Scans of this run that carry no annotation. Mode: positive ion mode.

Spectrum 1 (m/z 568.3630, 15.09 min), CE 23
68.9469 = 12 / 126.1371 = 12 / 162.8901 = 12 / 170.9399 = 12 / 202.0777 = 71 / 225.0733 = 13 / 228.9636 = 23 / 315.3129 = 12 / 343.8756 = 15 / 355.3807 = 13 / 380.1167 = 12 / 394.1572 = 13 / 483.2722 = 100 / 520.7245 = 12

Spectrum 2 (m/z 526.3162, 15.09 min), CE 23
57.0600 = 8 / 65.9492 = 8 / 65.9699 = 9 / 107.9671 = 11 / 110.1327 = 10 / 199.1252 = 8 / 202.0778 = 63 / 203.0817 = 7 / 207.0263 = 9 / 327.2005 = 12 / 396.1695 = 9 / 403.8203 = 9 / 410.8628 = 9 / 441.2243 = 100

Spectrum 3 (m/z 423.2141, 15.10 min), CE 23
63.0193 = 1 / 89.0596 = 1 / 106.8610 = 1 / 202.0781 = 4 / 373.7810 = 1 / 403.0717 = 1 / 423.2141 = 100

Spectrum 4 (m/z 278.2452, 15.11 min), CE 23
58.9773 = 16 / 119.0511 = 14 / 176.1462 = 12 / 192.8101 = 12 / 202.0780 = 56 / 205.1152 = 14 / 228.9626 = 15 / 278.2451 = 100

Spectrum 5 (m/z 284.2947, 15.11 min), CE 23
284.2946 = 100

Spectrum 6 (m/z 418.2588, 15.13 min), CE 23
58.0805 = 83 / 165.0757 = 97 / 406.2370 = 95 / 418.2566 = 100

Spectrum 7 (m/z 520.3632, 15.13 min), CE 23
63.0260 = 52 / 190.8899 = 50 / 228.9639 = 100 / 305.7146 = 45 / 367.8477 = 47

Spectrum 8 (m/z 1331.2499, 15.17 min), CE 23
194.8498 = 78 / 228.9662 = 90 / 249.8957 = 85 / 275.3228 = 86 / 294.8303 = 86 / 333.2488 = 81 / 534.8501 = 77 / 541.4902 = 100 / 1113.3375 = 83 / 1177.5187 = 83 / 1188.0861 = 96

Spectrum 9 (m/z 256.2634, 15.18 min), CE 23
256.2632 = 100

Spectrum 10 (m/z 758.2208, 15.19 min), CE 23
149.0449 = 12 / 167.0555 = 10 / 221.0850 = 18 / 225.0435 = 8 / 239.0952 = 16 / 281.0507 = 48 / 299.0617 = 100 / 341.0189 = 19 / 355.0695 = 44 / 359.0281 = 36 / 415.0372 = 48 / 429.0885 = 69 / 503.1075 = 58 / 758.2217 = 10

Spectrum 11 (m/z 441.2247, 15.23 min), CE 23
441.2243 = 100 / 441.2981 = 4

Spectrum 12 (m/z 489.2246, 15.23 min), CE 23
377.1876 = 1 / 433.2480 = 1 / 489.2248 = 100

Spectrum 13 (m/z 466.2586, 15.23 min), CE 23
61.9754 = 91 / 114.0499 = 84 / 143.8197 = 82 / 162.8547 = 85 / 169.9993 = 93 / 171.9795 = 100 / 316.7957 = 89

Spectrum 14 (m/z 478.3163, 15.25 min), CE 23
58.0670 = 57 / 94.9082 = 58 / 202.0893 = 100 / 228.9633 = 84 / 355.1492 = 67

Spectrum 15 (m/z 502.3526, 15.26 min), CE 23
59.0139 = 54 / 94.9977 = 58 / 214.2080 = 59 / 228.9668 = 81 / 281.0513 = 74 / 290.2199 = 59 / 299.0613 = 83 / 329.0737 = 55 / 405.2904 = 53 / 415.0359 = 100 / 502.3550 = 69

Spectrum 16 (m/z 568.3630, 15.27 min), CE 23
123.0487 = 11 / 207.8808 = 13 / 215.7500 = 13 / 228.9648 = 24 / 483.2719 = 100 / 484.2741 = 16

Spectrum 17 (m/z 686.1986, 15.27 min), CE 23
221.0848 = 18 / 228.9697 = 11 / 239.0950 = 17 / 295.1036 = 10 / 355.0699 = 33 / 356.0707 = 19 / 357.0676 = 42 / 359.0286 = 18 / 360.0289 = 14 / 361.0264 = 20 / 429.0888 = 50 / 430.0885 = 48 / 431.0863 = 100 / 686.2009 = 12

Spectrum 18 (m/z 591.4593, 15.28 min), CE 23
425.3617 = 1 / 591.4586 = 100

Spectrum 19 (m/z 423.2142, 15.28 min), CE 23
50.9340 = 1 / 53.9597 = 1 / 57.9391 = 1 / 78.9873 = 1 / 89.0597 = 2 / 228.9659 = 1 / 241.9114 = 1 / 341.0901 = 1 / 349.7466 = 1 / 423.2138 = 100

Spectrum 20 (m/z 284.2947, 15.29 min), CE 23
284.2944 = 100

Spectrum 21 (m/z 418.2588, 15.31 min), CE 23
95.9934 = 88 / 228.9676 = 100 / 322.0646 = 100 / 377.9768 = 91

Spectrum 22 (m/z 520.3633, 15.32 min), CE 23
154.9789 = 50 / 165.2150 = 50 / 228.9661 = 100 / 357.8978 = 42 / 365.2761 = 54

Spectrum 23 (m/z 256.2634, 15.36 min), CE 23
256.2632 = 100

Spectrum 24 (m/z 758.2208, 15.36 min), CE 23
202.0778 = 21 / 221.0844 = 21 / 225.0439 = 9 / 239.0953 = 9 / 281.0513 = 45 / 295.1040 = 6 / 299.0618 = 100 / 299.0820 = 8 / 341.0189 = 10 / 355.0701 = 53 / 359.0289 = 31 / 415.0372 = 42 / 429.0887 = 62 / 503.1079 = 49

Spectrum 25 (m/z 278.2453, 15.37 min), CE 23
89.9664 = 13 / 171.0498 = 13 / 202.0776 = 79 / 228.9599 = 18 / 278.2463 = 100

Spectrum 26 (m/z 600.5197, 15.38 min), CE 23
72.0148 = 20 / 87.0301 = 20 / 89.0599 = 22 / 91.0191 = 23 / 99.9124 = 21 / 151.8883 = 20 / 157.9840 = 22 / 164.0277 = 22 / 182.2135 = 23 / 202.0777 = 100 / 228.9582 = 28 / 228.9706 = 42 / 415.2541 = 29

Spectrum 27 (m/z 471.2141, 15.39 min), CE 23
55.0517 = 2 / 219.1241 = 2 / 236.0186 = 2 / 237.1329 = 3 / 405.3213 = 4 / 408.2468 = 1 / 471.2139 = 100

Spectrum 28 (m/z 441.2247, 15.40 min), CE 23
441.2244 = 100 / 441.2977 = 4

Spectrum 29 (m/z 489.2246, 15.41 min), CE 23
228.9614 = 1 / 377.1880 = 1 / 400.9853 = 1 / 418.9962 = 1 / 433.2513 = 1 / 489.2247 = 100

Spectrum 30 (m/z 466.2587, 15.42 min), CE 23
107.9668 = 78 / 165.9193 = 65 / 199.9622 = 64 / 381.1656 = 100 / 402.9789 = 61

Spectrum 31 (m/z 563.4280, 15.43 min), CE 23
397.3314 = 1 / 563.4272 = 100

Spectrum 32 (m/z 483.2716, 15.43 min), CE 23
74.0636 = 7 / 107.9667 = 36 / 327.2015 = 11 / 399.1778 = 100 / 400.1820 = 14 / 467.3576 = 20

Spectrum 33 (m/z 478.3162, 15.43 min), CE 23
58.0656 = 94 / 69.9784 = 96 / 119.1294 = 91 / 217.9432 = 95 / 293.1790 = 100 / 366.9553 = 91

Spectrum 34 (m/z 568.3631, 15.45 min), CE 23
72.0921 = 18 / 148.0624 = 16 / 202.0894 = 27 / 247.1012 = 16 / 402.7674 = 19 / 425.7979 = 15 / 437.1268 = 23 / 483.2714 = 100

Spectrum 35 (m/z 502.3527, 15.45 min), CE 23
56.0617 = 44 / 71.0714 = 44 / 105.0728 = 44 / 194.0695 = 44 / 202.0893 = 89 / 228.9622 = 49 / 281.0507 = 63 / 299.0621 = 100 / 402.4117 = 43 / 414.8666 = 55 / 415.0359 = 67

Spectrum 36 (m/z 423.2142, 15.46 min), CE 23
50.0310 = 1 / 89.0598 = 1 / 93.1181 = 1 / 104.0292 = 1 / 203.0210 = 1 / 257.2648 = 1 / 330.3351 = 1 / 344.9048 = 1 / 418.0617 = 1 / 423.2138 = 100

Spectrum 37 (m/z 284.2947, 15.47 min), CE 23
284.2944 = 100

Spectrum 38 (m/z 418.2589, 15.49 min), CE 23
54.0118 = 87 / 55.0124 = 96 / 59.9191 = 80 / 89.1121 = 100 / 108.0903 = 99 / 228.1773 = 93 / 228.9599 = 88 / 283.7419 = 87

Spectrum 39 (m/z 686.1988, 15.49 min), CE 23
221.0842 = 14 / 341.0181 = 10 / 343.0168 = 8 / 355.0693 = 28 / 356.0704 = 21 / 357.0676 = 32 / 359.0293 = 18 / 360.0286 = 11 / 361.0259 = 16 / 429.0884 = 43 / 430.0911 = 33 / 431.0871 = 100 / 491.0536 = 9 / 686.2082 = 11

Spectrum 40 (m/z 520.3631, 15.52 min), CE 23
226.9532 = 100 / 285.2337 = 98 / 342.3548 = 91 / 448.2430 = 92

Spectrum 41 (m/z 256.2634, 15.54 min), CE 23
256.2632 = 100

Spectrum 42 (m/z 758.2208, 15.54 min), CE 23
149.0451 = 14 / 221.0842 = 18 / 225.0424 = 9 / 239.0955 = 12 / 281.0510 = 49 / 295.1042 = 9 / 299.0614 = 100 / 341.0183 = 13 / 355.0699 = 44 / 359.0283 = 29 / 415.0363 = 41 / 429.0883 = 57 / 503.1072 = 54 / 758.2209 = 9

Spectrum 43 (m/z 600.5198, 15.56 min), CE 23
101.0153 = 91 / 103.9306 = 100 / 144.9476 = 89 / 165.0516 = 85 / 490.0740 = 98

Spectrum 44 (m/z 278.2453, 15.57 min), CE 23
53.9557 = 14 / 106.8491 = 14 / 183.0890 = 16 / 202.0892 = 28 / 209.2401 = 13 / 216.8188 = 14 / 225.2008 = 13 / 278.2448 = 100

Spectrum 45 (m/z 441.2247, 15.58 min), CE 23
202.0659 = 1 / 441.2245 = 100

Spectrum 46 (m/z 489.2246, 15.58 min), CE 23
377.1865 = 1 / 400.9877 = 1 / 433.2523 = 1 / 489.2249 = 100

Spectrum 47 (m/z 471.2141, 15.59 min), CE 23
237.1337 = 3 / 272.8362 = 2 / 373.8322 = 2 / 405.3224 = 5 / 471.2143 = 100

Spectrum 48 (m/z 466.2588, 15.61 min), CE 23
74.9317 = 14 / 76.9402 = 17 / 146.9440 = 16 / 180.0460 = 16 / 202.0779 = 100 / 240.0578 = 17 / 295.8743 = 15 / 313.9681 = 14 / 334.9398 = 13 / 381.1671 = 28

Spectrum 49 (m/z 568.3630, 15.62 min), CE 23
91.0624 = 11 / 121.9502 = 12 / 138.9515 = 14 / 163.9236 = 11 / 166.0337 = 11 / 166.9025 = 12 / 202.0779 = 71 / 203.0817 = 11 / 214.0182 = 12 / 483.2715 = 100

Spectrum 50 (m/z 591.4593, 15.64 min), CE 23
202.0778 = 4 / 591.4590 = 100

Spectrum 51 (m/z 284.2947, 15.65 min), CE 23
284.2944 = 100

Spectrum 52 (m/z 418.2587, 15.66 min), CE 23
115.8449 = 62 / 157.9108 = 83 / 219.8016 = 60 / 228.9665 = 100 / 246.7942 = 62 / 312.2655 = 58 / 348.8458 = 62 / 361.8857 = 67 / 362.1175 = 65

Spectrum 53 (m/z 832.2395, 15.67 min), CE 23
93.0708 = 8 / 221.0849 = 13 / 228.9606 = 13 / 239.0946 = 14 / 281.0508 = 16 / 299.0620 = 26 / 307.2600 = 9 / 353.7496 = 8 / 355.0696 = 100 / 355.0921 = 9 / 415.0356 = 10 / 429.0894 = 14 / 466.4966 = 8 / 503.1057 = 11

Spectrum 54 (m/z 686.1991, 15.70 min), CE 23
73.0469 = 9 / 208.1523 = 9 / 239.0948 = 9 / 355.0696 = 39 / 356.0698 = 19 / 357.0689 = 28 / 359.0280 = 21 / 360.0294 = 12 / 361.0262 = 31 / 429.0876 = 43 / 430.0894 = 31 / 431.0863 = 100 / 643.5912 = 11 / 686.2029 = 17

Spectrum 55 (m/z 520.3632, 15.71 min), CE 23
69.9512 = 53 / 71.0987 = 45 / 228.9678 = 100 / 263.8485 = 37 / 359.1773 = 43 / 398.1460 = 44 / 454.4513 = 53

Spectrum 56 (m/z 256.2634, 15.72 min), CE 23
256.2632 = 100

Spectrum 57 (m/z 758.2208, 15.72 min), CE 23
149.0451 = 17 / 202.0892 = 9 / 221.0841 = 19 / 225.0428 = 11 / 239.0956 = 18 / 281.0505 = 44 / 295.1031 = 12 / 299.0615 = 100 / 341.0180 = 14 / 355.0700 = 41 / 359.0280 = 33 / 415.0370 = 43 / 429.0884 = 69 / 503.1071 = 57

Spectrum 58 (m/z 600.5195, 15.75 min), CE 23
89.0598 = 100 / 95.0959 = 56 / 108.8897 = 61 / 133.1248 = 52 / 281.0729 = 73 / 378.3162 = 61 / 383.7758 = 64 / 419.0528 = 69 / 490.9391 = 58 / 515.1114 = 56

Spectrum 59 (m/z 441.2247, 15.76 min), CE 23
441.1906 = 5 / 441.2242 = 100 / 441.2976 = 4

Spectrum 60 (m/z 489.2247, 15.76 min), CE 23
131.1503 = 1 / 272.2456 = 1 / 377.1880 = 1 / 433.2504 = 1 / 489.2248 = 100

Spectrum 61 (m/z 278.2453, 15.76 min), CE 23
126.9906 = 11 / 228.9640 = 18 / 278.2452 = 100

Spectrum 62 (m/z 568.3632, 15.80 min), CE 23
228.9705 = 16 / 298.2517 = 19 / 326.0481 = 16 / 369.1858 = 19 / 462.5331 = 16 / 483.2711 = 100

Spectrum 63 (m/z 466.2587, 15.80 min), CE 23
89.9653 = 53 / 186.9704 = 61 / 228.9628 = 100 / 351.7779 = 61 / 421.7440 = 59 / 459.8199 = 73

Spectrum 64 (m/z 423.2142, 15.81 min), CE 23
66.8912 = 1 / 89.0596 = 1 / 133.0861 = 1 / 423.2139 = 100

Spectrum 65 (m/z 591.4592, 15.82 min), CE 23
228.9663 = 1 / 591.4584 = 100

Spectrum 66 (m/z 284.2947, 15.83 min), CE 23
284.2945 = 100

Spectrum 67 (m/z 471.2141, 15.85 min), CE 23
69.1004 = 1 / 74.0009 = 1 / 185.9212 = 2 / 219.1229 = 2 / 237.1336 = 5 / 276.3477 = 1 / 378.3305 = 2 / 405.3214 = 3 / 471.2137 = 100

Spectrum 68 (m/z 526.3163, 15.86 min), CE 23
59.0598 = 6 / 87.0414 = 7 / 107.9670 = 12 / 133.0862 = 9 / 152.9708 = 6 / 168.1433 = 7 / 271.7679 = 6 / 307.3219 = 8 / 327.2025 = 7 / 441.1897 = 12 / 441.2249 = 100 / 442.2306 = 9 / 489.4294 = 7 / 510.3915 = 7

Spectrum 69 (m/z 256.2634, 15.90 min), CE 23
202.0778 = 1 / 256.2633 = 100

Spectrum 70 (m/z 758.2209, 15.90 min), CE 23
149.0450 = 12 / 202.0777 = 25 / 221.0843 = 20 / 225.0432 = 12 / 239.0956 = 17 / 281.0511 = 52 / 295.1038 = 11 / 299.0618 = 100 / 341.0186 = 15 / 355.0698 = 40 / 359.0284 = 31 / 415.0371 = 48 / 429.0884 = 59 / 503.1077 = 62

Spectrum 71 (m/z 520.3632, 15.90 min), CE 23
63.8833 = 20 / 65.0687 = 16 / 202.0777 = 100 / 228.9682 = 22 / 396.7430 = 22 / 465.9038 = 17

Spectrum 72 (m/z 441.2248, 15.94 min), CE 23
441.1914 = 4 / 441.2244 = 100 / 441.2982 = 4

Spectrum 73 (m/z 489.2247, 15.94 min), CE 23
228.9605 = 1 / 377.1879 = 1 / 433.2491 = 1 / 489.2246 = 100

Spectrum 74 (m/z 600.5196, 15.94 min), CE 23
70.0927 = 75 / 89.0601 = 96 / 142.8777 = 81 / 353.9692 = 84 / 415.2544 = 88 / 449.6942 = 88 / 532.2775 = 100

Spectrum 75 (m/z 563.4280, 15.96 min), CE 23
563.4276 = 100

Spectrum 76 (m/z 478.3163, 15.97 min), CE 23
53.4243 = 82 / 58.7599 = 82 / 65.4724 = 77 / 74.4092 = 81 / 77.2011 = 100 / 131.8912 = 85 / 144.1005 = 74 / 248.7329 = 70

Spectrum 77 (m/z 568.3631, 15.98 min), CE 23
95.9267 = 13 / 142.9304 = 11 / 188.8528 = 16 / 228.9666 = 27 / 242.0094 = 11 / 418.9138 = 11 / 437.1274 = 17 / 483.2717 = 100 / 484.2749 = 13 / 484.4936 = 11 / 506.9294 = 12

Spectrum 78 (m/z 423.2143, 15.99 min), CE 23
69.9138 = 1 / 89.0595 = 1 / 97.0595 = 1 / 133.0859 = 1 / 260.0225 = 1 / 327.1617 = 1 / 340.3917 = 1 / 375.1072 = 1 / 397.3037 = 1 / 423.2137 = 100

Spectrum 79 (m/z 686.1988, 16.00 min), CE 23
223.0811 = 9 / 239.0948 = 11 / 341.0190 = 11 / 343.0156 = 11 / 355.0708 = 45 / 356.0702 = 15 / 357.0674 = 36 / 359.0279 = 31 / 360.0278 = 10 / 361.0262 = 26 / 429.0883 = 52 / 430.0882 = 29 / 431.0866 = 100 / 686.2001 = 13

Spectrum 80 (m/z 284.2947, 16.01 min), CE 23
284.2945 = 100

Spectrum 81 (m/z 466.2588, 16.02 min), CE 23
72.9889 = 54 / 92.9393 = 41 / 107.9672 = 54 / 133.1783 = 46 / 137.1199 = 50 / 141.1494 = 58 / 228.9617 = 62 / 379.0685 = 45 / 381.1686 = 100

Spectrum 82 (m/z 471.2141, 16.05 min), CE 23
64.0286 = 1 / 103.0261 = 1 / 108.8957 = 1 / 114.1442 = 1 / 134.0367 = 2 / 228.9672 = 2 / 237.1334 = 3 / 307.8833 = 2 / 405.3214 = 2 / 454.1494 = 2 / 471.2140 = 100

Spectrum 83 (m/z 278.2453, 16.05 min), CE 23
118.1237 = 14 / 134.0488 = 14 / 170.8338 = 16 / 278.2450 = 100

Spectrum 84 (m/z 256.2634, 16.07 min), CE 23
256.2631 = 100

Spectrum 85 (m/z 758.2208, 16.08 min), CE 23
149.0450 = 17 / 202.0894 = 9 / 221.0838 = 24 / 225.0434 = 12 / 239.0944 = 25 / 281.0508 = 53 / 299.0617 = 100 / 341.0182 = 21 / 355.0699 = 61 / 359.0285 = 44 / 415.0365 = 58 / 429.0885 = 74 / 503.1071 = 65 / 758.2256 = 10

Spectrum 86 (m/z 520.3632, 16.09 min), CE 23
88.9687 = 34 / 145.0021 = 34 / 158.1293 = 33 / 163.1282 = 37 / 196.0417 = 37 / 202.0893 = 66 / 228.9686 = 100

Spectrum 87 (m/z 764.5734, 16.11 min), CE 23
85.1011 = 3 / 102.1277 = 100 / 126.0636 = 3 / 214.7859 = 3 / 228.9702 = 4 / 434.8931 = 3 / 551.3285 = 4 / 607.3907 = 19 / 663.4517 = 28

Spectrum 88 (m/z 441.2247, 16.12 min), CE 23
441.1908 = 5 / 441.2244 = 100 / 441.2978 = 4

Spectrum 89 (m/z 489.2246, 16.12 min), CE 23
228.9692 = 1 / 377.1883 = 1 / 433.2495 = 1 / 489.2247 = 100

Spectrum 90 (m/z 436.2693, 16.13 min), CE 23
70.8925 = 18 / 90.9761 = 18 / 114.9913 = 17 / 202.0777 = 100 / 228.9695 = 28 / 293.3014 = 18

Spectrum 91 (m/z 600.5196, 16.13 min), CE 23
116.9778 = 15 / 133.0862 = 20 / 202.0779 = 100 / 228.9641 = 36 / 424.8984 = 16 / 431.6675 = 18

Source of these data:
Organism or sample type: Homo sapiens
Acquired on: Thermo Orbitrap Exploris 240
Preparation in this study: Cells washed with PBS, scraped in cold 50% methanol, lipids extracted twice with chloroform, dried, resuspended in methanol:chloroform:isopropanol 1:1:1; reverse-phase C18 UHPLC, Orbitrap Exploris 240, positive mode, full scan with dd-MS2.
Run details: material: cultured fibroblast cells; treatment: HCMV infection (TB40/E-GFP); strain: HFF-hTERT fibroblasts; time: 48 hours post infection
Dataset: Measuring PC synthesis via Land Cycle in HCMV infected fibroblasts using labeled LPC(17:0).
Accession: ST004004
